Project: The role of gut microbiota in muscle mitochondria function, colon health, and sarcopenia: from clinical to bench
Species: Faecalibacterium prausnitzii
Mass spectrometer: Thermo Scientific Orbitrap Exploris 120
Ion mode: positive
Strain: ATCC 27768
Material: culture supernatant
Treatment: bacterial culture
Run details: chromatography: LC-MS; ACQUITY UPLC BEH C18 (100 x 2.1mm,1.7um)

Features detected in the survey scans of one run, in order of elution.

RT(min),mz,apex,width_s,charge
2.15,589.3,5.8e5,4,-
2.15,713.4,4.8e5,3,-
2.15,603.4,4.5e5,3,-
2.15,687.4,3.7e5,6,-
2.15,337.2,3.6e5,3,-
2.16,674.3,1.2e6,3,-
2.16,526.4,1.0e6,5,-
2.16,726.4,8.4e5,3,-
2.16,590.4,8.3e5,7,-
2.16,271.2,7.6e5,11,-
2.16,206.1,7.6e5,3,-
2.16,734.5,5.5e5,3,1
2.16,615.3,5.5e5,5,1
2.16,943.5,5.3e5,3,-
2.16,647.4,5.0e5,3,-
2.16,742.4,4.9e5,4,-
2.16,653.4,4.9e5,2,-
2.16,945.5,4.1e5,2,-
2.16,450.3,4.0e5,11,-
2.16,812.5,4.0e5,3,-
2.16,764.5,3.6e5,3,-
2.16,696.5,3.5e5,5,-
2.16,746.4,3.5e5,7,-
2.16,923.5,3.4e5,3,-
2.16,572.3,3.2e5,5,-
2.16,799.5,2.9e5,3,-
2.16,794.5,2.9e5,4,-
2.16,930.5,2.8e5,4,-
2.16,410.2,2.7e5,10,-
2.16,687.9,2.7e5,3,-
2.16,695.4,2.5e5,12,-
2.16,626.3,2.5e5,6,-
2.17,553.3,2.5e6,5,-
2.17,243.1,8.9e5,5,-
2.17,70.7,8.8e5,4,-
2.17,597.3,6.6e5,5,-
2.17,283.2,3.9e5,5,-
2.17,70.8,2.8e5,3,-
2.18,313.1,3.0e6,3,1
2.18,322.2,2.4e6,4,-
